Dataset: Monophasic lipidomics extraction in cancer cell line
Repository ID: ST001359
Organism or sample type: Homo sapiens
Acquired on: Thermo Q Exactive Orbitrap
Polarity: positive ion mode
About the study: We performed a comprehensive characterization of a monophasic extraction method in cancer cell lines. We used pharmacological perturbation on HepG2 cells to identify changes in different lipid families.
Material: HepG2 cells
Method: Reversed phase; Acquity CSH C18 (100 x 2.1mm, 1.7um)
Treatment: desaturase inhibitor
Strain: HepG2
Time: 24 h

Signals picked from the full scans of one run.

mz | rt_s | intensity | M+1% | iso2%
578.822 | 363 | 2.2e5 | - | -
772.550 | 363 | 2.3e5 | 47 | -
612.164 | 364 | 1.4e6 | 58 | 38
874.545 | 364 | 2.2e5 | 57 | -
852.555 | 365 | 5.8e5 | 56 | 17
676.492 | 366 | 2.2e6 | 41 | 10
664.492 | 366 | 1.2e6 | 41 | 10
392.943 | 368 | 5.1e5 | - | -
687.544 | 368 | 4.9e5 | 41 | 10
382.866 | 368 | 1.6e6 | - | -
262.907 | 368 | 1.3e6 | - | -
496.807 | 368 | 6.7e5 | - | -
600.803 | 368 | 6.3e5 | - | -
502.825 | 368 | 4.8e5 | - | -
622.784 | 368 | 3.1e5 | - | -
414.925 | 368 | 2.9e5 | - | -
399.362 | 368 | 2.8e5 | 32 | -
736.728 | 368 | 2.6e5 | - | -
840.576 | 370 | 3.4e5 | 48 | -
845.531 | 370 | 2.3e5 | 50 | -
752.523 | 370 | 2.8e6 | 46 | 12
691.539 | 370 | 5.9e5 | 39 | 10
901.522 | 370 | 3.0e5 | 47 | -
263.269 | 372 | 2.2e5 | - | -
381.315 | 374 | 2.3e5 | - | -
736.513 | 375 | 2.4e5 | 41 | -
335.992 | 375 | 3.4e5 | - | -
790.247 | 376 | 6.2e5 | 79 | 65
874.545 | 376 | 2.5e5 | 53 | -
803.242 | 377 | 3.7e6 | 64 | 53
812.543 | 377 | 2.1e6 | 45 | 15
817.498 | 377 | 1.7e6 | 50 | 13
797.160 | 377 | 9.0e5 | 70 | 65
781.187 | 377 | 5.3e5 | 71 | 57
741.195 | 377 | 5.0e5 | 64 | 47
777.174 | 377 | 4.0e5 | 70 | -
846.310 | 377 | 3.7e5 | 71 | 59
795.516 | 377 | 3.4e5 | 53 | -
313.274 | 377 | 3.3e5 | 26 | -
385.273 | 377 | 3.0e5 | 22 | -
833.472 | 377 | 2.4e5 | 45 | -
839.481 | 377 | 2.4e5 | 40 | -
806.266 | 377 | 2.4e5 | 48 | -
371.101 | 377 | 2.3e5 | - | -
817.257 | 377 | 2.3e5 | 72 | 55
382.323 | 378 | 2.4e6 | 30 | -
608.465 | 378 | 6.7e5 | 39 | 10
818.279 | 378 | 2.6e5 | 73 | 54
1191.698 | 378 | 4.3e6 | 70 | 27
364.312 | 378 | 2.1e6 | - | -
365.320 | 378 | 1.3e6 | 28 | -
716.568 | 378 | 3.7e5 | - | -
1151.705 | 378 | 3.3e5 | 71 | -
702.213 | 378 | 3.2e5 | 64 | 46
698.556 | 378 | 2.4e5 | 54 | -
536.504 | 378 | 2.4e5 | 51 | -
604.335 | 378 | 2.4e5 | 58 | -
1192.198 | 378 | 2.2e5 | - | -
878.619 | 378 | 3.5e5 | 53 | 21
850.589 | 378 | 3.3e5 | 48 | -
700.491 | 379 | 2.7e5 | 41 | -
675.544 | 379 | 1.2e6 | 41 | 11
1161.658 | 379 | 4.8e5 | 53 | 27
663.544 | 379 | 4.6e5 | 45 | -
717.554 | 380 | 2.0e6 | 44 | 12
828.554 | 380 | 5.1e5 | 51 | 19
690.507 | 384 | 1.1e6 | 41 | -
843.515 | 384 | 4.4e6 | 52 | 15
339.290 | 384 | 8.5e5 | 20 | -
821.533 | 384 | 8.2e5 | 47 | 16
710.476 | 384 | 7.7e5 | 44 | 12
385.274 | 384 | 6.6e5 | 27 | -
865.497 | 384 | 5.8e5 | 57 | 22
859.489 | 384 | 4.7e5 | 50 | 19
900.560 | 384 | 4.1e5 | 53 | 17
985.456 | 384 | 3.2e5 | 60 | 20
738.529 | 384 | 2.7e5 | 43 | -
743.484 | 384 | 2.7e5 | 46 | -
782.497 | 385 | 9.8e5 | 46 | 13
750.565 | 385 | 6.6e5 | 48 | 11
854.570 | 385 | 5.6e5 | 54 | -
908.638 | 385 | 4.1e5 | 61 | -
922.654 | 385 | 3.1e5 | 56 | 22
803.522 | 385 | 2.8e5 | 49 | -
963.474 | 385 | 2.8e5 | 49 | 19
804.480 | 385 | 2.2e5 | 40 | -
447.347 | 386 | 3.1e5 | - | -
702.507 | 387 | 2.5e6 | 45 | -
462.361 | 387 | 2.9e5 | 32 | -
1195.731 | 388 | 2.3e5 | 56 | -
828.554 | 389 | 9.3e5 | 49 | -
1013.437 | 389 | 4.0e5 | 40 | -
958.576 | 389 | 4.3e6 | 54 | 19
878.569 | 389 | 3.0e6 | 55 | 17
878.619 | 389 | 2.8e6 | 51 | 18
697.525 | 389 | 1.9e6 | 42 | 10
1002.540 | 389 | 1.4e6 | 55 | 19
900.601 | 389 | 1.4e6 | 52 | 16
795.502 | 389 | 1.2e6 | 41 | 11
980.559 | 389 | 7.9e5 | 50 | 19
860.608 | 389 | 5.6e5 | 54 | -
817.484 | 389 | 4.3e5 | 46 | -
915.462 | 389 | 4.1e5 | 40 | -
448.391 | 389 | 3.7e5 | 31 | -
536.503 | 389 | 3.2e5 | 31 | -
492.477 | 389 | 3.0e5 | 40 | -
1035.418 | 389 | 2.9e5 | 46 | -
1094.500 | 389 | 2.8e5 | 61 | -
1007.422 | 389 | 2.7e5 | 44 | -
566.419 | 389 | 2.6e5 | 30 | -
1116.483 | 389 | 2.5e5 | 56 | 29
940.565 | 389 | 2.3e5 | 59 | -
429.373 | 390 | 5.0e6 | 34 | 5
1122.499 | 390 | 5.0e5 | 54 | 23
909.445 | 390 | 3.0e5 | 46 | -
1153.721 | 392 | 3.0e6 | 63 | 25
1175.703 | 392 | 1.4e6 | 69 | 26
700.571 | 392 | 2.7e5 | 50 | -
1197.684 | 392 | 2.4e5 | 49 | -
722.533 | 392 | 9.7e5 | - | -
990.666 | 392 | 2.3e5 | 60 | -
736.491 | 393 | 2.1e6 | 44 | 12
383.331 | 393 | 4.7e5 | 29 | -
769.499 | 393 | 4.0e5 | 51 | -
758.468 | 393 | 2.8e5 | 41 | -
764.544 | 394 | 5.2e5 | - | -
834.592 | 394 | 6.3e5 | 49 | 22
800.518 | 394 | 2.9e5 | 55 | -
856.576 | 395 | 3.8e5 | 34 | -
776.579 | 395 | 2.5e5 | - | -
820.447 | 396 | 1.6e6 | 46 | 11
1032.366 | 396 | 4.6e5 | 49 | 13
864.575 | 396 | 4.0e5 | 52 | 23
1054.352 | 396 | 2.9e5 | 38 | -
940.404 | 396 | 2.5e5 | 37 | -
1158.340 | 396 | 2.4e5 | 44 | -
700.487 | 396 | 4.5e6 | 42 | -
1038.382 | 396 | 7.3e5 | 47 | 13
1130.344 | 396 | 4.1e5 | 40 | -
912.406 | 396 | 3.3e5 | 45 | -
1152.327 | 396 | 2.6e5 | - | -
1136.359 | 396 | 2.5e5 | 46 | -
798.465 | 397 | 3.8e6 | 41 | 12
690.505 | 397 | 1.8e6 | 44 | 11
918.423 | 397 | 7.5e5 | 46 | 13
1010.384 | 397 | 6.9e5 | 42 | 14
716.461 | 397 | 5.5e5 | 40 | -
1016.401 | 397 | 5.3e5 | 46 | -
678.039 | 397 | 3.4e5 | 40 | -
765.611 | 397 | 2.6e5 | 46 | -
750.564 | 399 | 2.5e6 | 46 | 12
702.510 | 399 | 3.9e5 | - | -
877.479 | 399 | 2.5e5 | 60 | -
623.503 | 399 | 5.5e6 | 45 | 10
883.533 | 399 | 3.8e6 | 53 | 15
850.544 | 399 | 2.5e6 | 45 | 15
927.496 | 399 | 2.1e6 | 51 | 14
723.540 | 399 | 1.3e6 | 48 | 13
1171.731 | 399 | 1.2e6 | 64 | 23
855.499 | 399 | 1.1e6 | 51 | 13
921.488 | 399 | 1.1e6 | 50 | 21
573.487 | 399 | 9.6e5 | 41 | 9
1047.454 | 399 | 8.7e5 | 55 | 18
821.517 | 399 | 7.0e5 | 46 | -
800.580 | 399 | 6.8e5 | 50 | 20
833.516 | 399 | 6.2e5 | 52 | 23
1193.712 | 399 | 3.8e5 | 72 | 26
1117.434 | 399 | 3.2e5 | 52 | -
1167.415 | 399 | 2.6e5 | 36 | -
1139.417 | 399 | 2.6e5 | 71 | -
943.472 | 399 | 2.4e5 | - | -
766.537 | 400 | 1.5e6 | 43 | 13
462.146 | 400 | 1.1e6 | 43 | 21
445.120 | 400 | 7.2e5 | 38 | 21
1025.474 | 400 | 6.7e5 | 60 | 15
970.635 | 400 | 3.0e5 | 63 | -
688.539 | 400 | 2.9e5 | - | -
1145.432 | 400 | 2.4e5 | 43 | -
518.493 | 400 | 2.3e5 | 40 | -
380.280 | 401 | 6.8e5 | - | -
795.515 | 401 | 3.3e5 | - | -
338.233 | 402 | 2.3e5 | - | -
942.581 | 403 | 3.4e6 | 53 | 18
862.624 | 403 | 1.8e6 | 55 | 17
884.605 | 403 | 8.8e5 | 52 | 15
986.545 | 403 | 8.7e5 | 59 | 20
964.563 | 403 | 6.2e5 | 53 | 21
836.522 | 403 | 5.3e5 | 54 | -
365.320 | 403 | 3.4e5 | 33 | -
1106.504 | 403 | 2.8e5 | 49 | -
844.614 | 403 | 2.6e5 | 56 | -
381.315 | 403 | 2.4e5 | - | -
1078.505 | 403 | 2.3e5 | - | -
854.569 | 404 | 5.6e6 | 53 | 16
482.456 | 404 | 6.0e5 | 33 | -
464.446 | 404 | 5.1e5 | 36 | -
719.568 | 404 | 3.7e5 | 38 | -
383.331 | 404 | 1.5e6 | 33 | -
947.502 | 404 | 3.0e5 | 59 | -
931.530 | 405 | 3.6e6 | 54 | 16
876.559 | 405 | 3.1e6 | 53 | 16
824.480 | 405 | 1.9e6 | 43 | 10
649.519 | 405 | 1.8e6 | 46 | 12
881.515 | 405 | 1.5e6 | 52 | -
599.503 | 405 | 1.1e6 | 36 | 9
909.548 | 405 | 1.1e6 | 53 | -
953.512 | 405 | 8.8e5 | 53 | 17
1073.470 | 405 | 4.7e5 | 45 | 16
903.497 | 405 | 4.0e5 | - | -
1036.399 | 405 | 3.8e5 | 46 | -
1058.382 | 405 | 2.6e5 | 52 | -
860.536 | 405 | 3.8e5 | 28 | -
1051.489 | 406 | 2.3e5 | 56 | -
944.437 | 407 | 4.2e5 | 44 | -
846.463 | 407 | 9.1e5 | 54 | 16
716.228 | 407 | 5.1e5 | 58 | 43
1064.396 | 407 | 4.9e5 | 44 | -
339.289 | 407 | 4.5e5 | 30 | -
363.289 | 407 | 3.9e5 | 19 | -
900.668 | 407 | 3.3e5 | 50 | -
1184.354 | 407 | 2.4e5 | 56 | -
880.584 | 408 | 3.7e6 | 58 | 17
816.574 | 408 | 2.1e6 | 54 | 18
852.475 | 408 | 1.9e6 | 55 | 19
758.497 | 408 | 1.5e6 | 40 | 17
821.529 | 408 | 1.2e6 | 49 | -
886.652 | 408 | 8.7e5 | 58 | 18
972.433 | 408 | 8.4e5 | 57 | 18
950.452 | 408 | 4.4e5 | 53 | 18
799.546 | 408 | 4.3e5 | 61 | -
1042.414 | 408 | 4.0e5 | 61 | -
1162.372 | 408 | 3.3e5 | 54 | -
1183.731 | 408 | 3.3e5 | 64 | -
780.482 | 408 | 3.2e5 | 50 | -
281.165 | 408 | 2.6e5 | - | -
868.448 | 408 | 2.2e5 | 54 | -
367.268 | 409 | 5.4e5 | - | -
878.431 | 409 | 3.2e5 | 47 | -
722.531 | 409 | 2.3e5 | - | -
758.471 | 409 | 8.8e5 | 48 | -
686.476 | 409 | 5.3e5 | 42 | -
776.519 | 410 | 4.2e5 | 49 | -
874.492 | 410 | 2.4e5 | 50 | -
280.162 | 411 | 2.6e6 | - | -
594.486 | 411 | 4.9e5 | 38 | -
960.592 | 411 | 4.0e5 | 51 | -
880.633 | 411 | 2.8e5 | 52 | -
864.603 | 411 | 3.2e5 | 46 | -
911.561 | 411 | 2.5e5 | 32 | -
886.587 | 411 | 2.3e5 | 52 | -
365.320 | 412 | 5.8e5 | 29 | -
1155.741 | 412 | 4.3e5 | 57 | 26
689.560 | 412 | 2.4e6 | 48 | -
636.459 | 412 | 6.6e5 | 46 | -
797.516 | 412 | 2.9e5 | - | -
748.547 | 413 | 2.7e6 | 44 | 13
508.472 | 413 | 7.3e5 | 35 | -
490.461 | 413 | 4.6e5 | 40 | -
699.542 | 413 | 3.6e5 | 46 | -
595.577 | 413 | 3.4e5 | 44 | -
1023.454 | 414 | 5.8e5 | 52 | -
1154.749 | 414 | 4.6e5 | - | -
859.532 | 414 | 5.6e6 | 52 | 15
903.496 | 414 | 1.6e6 | 52 | 15
897.487 | 414 | 8.1e5 | 54 | 29
784.514 | 414 | 7.9e5 | - | -
1001.472 | 414 | 6.6e5 | 46 | -
790.558 | 414 | 6.4e5 | 45 | -
946.637 | 414 | 4.6e5 | 62 | 24
1093.434 | 414 | 3.9e5 | 48 | -
796.514 | 414 | 2.9e5 | - | -
300.145 | 414 | 2.9e5 | - | -
836.232 | 414 | 2.4e5 | 75 | 54
1191.412 | 414 | 2.3e5 | - | -
726.503 | 415 | 3.3e6 | 46 | -
856.509 | 415 | 3.1e6 | - | -
826.543 | 415 | 1.2e6 | 46 | -
791.627 | 415 | 4.3e5 | 57 | -
742.479 | 415 | 4.2e5 | - | -
704.036 | 415 | 3.4e5 | - | -
1198.070 | 415 | 3.1e5 | - | -
516.426 | 415 | 2.7e5 | - | -
762.568 | 415 | 2.6e5 | - | -
672.541 | 415 | 1.8e6 | 41 | 11
878.494 | 415 | 7.7e5 | 83 | -
1197.735 | 415 | 5.3e5 | - | -
1197.182 | 415 | 3.8e5 | 190 | -
724.488 | 415 | 3.0e5 | 48 | -
654.530 | 415 | 2.9e5 | 44 | -
1090.413 | 415 | 2.2e5 | - | -
1197.402 | 416 | 7.8e5 | - | -
1197.292 | 416 | 6.7e5 | - | -
1197.625 | 416 | 5.2e5 | - | -
759.644 | 416 | 3.7e5 | 60 | -
998.450 | 416 | 3.4e5 | - | -
686.182 | 417 | 1.4e6 | 57 | 42
842.567 | 417 | 7.3e5 | 56 | -
904.448 | 417 | 3.5e5 | 43 | -
775.568 | 417 | 3.0e5 | - | -
712.490 | 417 | 2.7e6 | 45 | 18
812.521 | 417 | 1.5e6 | 53 | 17
784.483 | 417 | 1.2e6 | 43 | 15
549.488 | 418 | 8.3e5 | 42 | -
1152.731 | 418 | 3.6e5 | 69 | -
828.550 | 418 | 2.7e5 | 39 | -
716.521 | 419 | 1.6e6 | 49 | -
411.362 | 419 | 7.0e5 | 30 | -
774.565 | 419 | 6.7e5 | - | -
393.351 | 419 | 4.2e5 | - | -
923.503 | 420 | 9.5e5 | 57 | 25
1027.491 | 420 | 6.4e5 | 56 | 18
1049.472 | 420 | 6.1e5 | 63 | 21
798.563 | 420 | 4.2e5 | 55 | -
972.653 | 420 | 4.0e5 | 55 | -
1119.450 | 420 | 3.6e5 | 54 | -
914.574 | 420 | 3.2e5 | 45 | -
885.548 | 420 | 4.6e6 | 56 | 19
929.512 | 420 | 1.8e6 | 48 | 17
841.578 | 420 | 2.7e5 | - | -
1138.754 | 421 | 4.8e6 | 74 | 29
662.476 | 421 | 3.3e6 | 33 | 9
1165.765 | 421 | 5.9e5 | 76 | -
736.547 | 421 | 4.9e5 | 39 | -
750.561 | 421 | 4.1e5 | 56 | -
809.574 | 421 | 3.3e5 | - | -
684.458 | 421 | 3.1e5 | 48 | -
1180.795 | 421 | 2.7e5 | 71 | -
945.484 | 421 | 2.7e5 | 45 | -
711.541 | 422 | 2.1e6 | 42 | 10
690.625 | 422 | 4.7e5 | - | -
817.641 | 422 | 3.3e5 | 52 | -
738.532 | 422 | 2.8e5 | 55 | -
788.590 | 422 | 2.7e5 | 49 | -
923.458 | 422 | 2.6e5 | - | -
826.593 | 422 | 2.4e5 | 58 | -
752.518 | 422 | 3.3e6 | 46 | -
850.496 | 422 | 1.7e6 | 46 | 8
768.495 | 422 | 3.9e5 | - | -
731.059 | 422 | 3.4e5 | - | -
843.598 | 422 | 3.3e5 | 70 | -
970.454 | 422 | 2.5e5 | - | -
626.215 | 423 | 2.1e6 | 56 | 36
928.590 | 423 | 1.4e6 | 61 | 23
750.505 | 423 | 6.3e5 | 50 | -
933.545 | 423 | 4.6e5 | 59 | -
944.595 | 423 | 4.2e5 | - | -
1062.418 | 423 | 3.0e5 | - | -
806.493 | 423 | 2.9e6 | 48 | -
828.475 | 423 | 7.7e5 | 51 | -
872.479 | 423 | 6.1e5 | 71 | -
948.433 | 423 | 3.4e5 | 52 | -
651.535 | 423 | 3.1e5 | 44 | -
506.493 | 423 | 3.1e5 | 38 | -
822.468 | 423 | 2.8e5 | 44 | -
852.559 | 424 | 5.6e6 | 47 | -
857.514 | 424 | 2.6e6 | 51 | -
575.503 | 424 | 2.5e6 | 44 | 10
721.585 | 424 | 1.1e6 | 43 | 10
662.511 | 424 | 4.1e5 | 44 | -
880.499 | 424 | 2.3e5 | - | -
926.453 | 424 | 2.3e5 | - | -
742.537 | 425 | 5.7e6 | 47 | 12
265.144 | 425 | 3.0e5 | - | -
698.557 | 425 | 5.0e5 | 49 | -
854.431 | 425 | 2.9e5 | 46 | -
484.472 | 426 | 5.4e5 | 32 | -
870.588 | 426 | 3.0e5 | 42 | -
848.607 | 427 | 6.4e5 | 57 | 20
906.599 | 427 | 3.7e5 | 65 | -
869.514 | 427 | 9.9e5 | 45 | -
882.599 | 427 | 6.1e5 | 57 | -
847.532 | 427 | 5.5e5 | 52 | -
898.419 | 427 | 4.2e5 | 45 | -
876.439 | 427 | 3.6e5 | 52 | -
772.452 | 427 | 2.9e5 | - | -
846.462 | 427 | 2.5e5 | 45 | -
772.547 | 427 | 2.3e5 | - | -
756.479 | 428 | 4.2e6 | 45 | 11
864.558 | 428 | 2.6e6 | 47 | 15
714.501 | 428 | 1.6e6 | 40 | -
822.527 | 428 | 1.4e6 | 53 | 16
726.504 | 428 | 1.3e6 | 54 | -
747.600 | 428 | 1.2e6 | 43 | 11
722.497 | 428 | 1.0e6 | 53 | -
778.459 | 428 | 9.6e5 | 50 | -
812.480 | 428 | 8.1e5 | 42 | -
587.503 | 428 | 7.9e5 | 45 | -
824.481 | 428 | 6.4e5 | - | -
919.530 | 428 | 4.6e5 | 65 | -
881.586 | 428 | 4.6e5 | - | -
727.574 | 428 | 2.6e5 | - | -
834.464 | 428 | 2.2e5 | 51 | -
914.574 | 429 | 1.8e6 | 49 | -
832.510 | 429 | 1.7e6 | 45 | -
764.544 | 429 | 7.9e5 | 48 | 24
690.499 | 429 | 7.4e5 | - | -
750.563 | 429 | 6.0e5 | 44 | -
637.519 | 429 | 4.2e5 | - | -
769.499 | 429 | 3.3e5 | - | -
897.540 | 429 | 2.8e5 | - | -
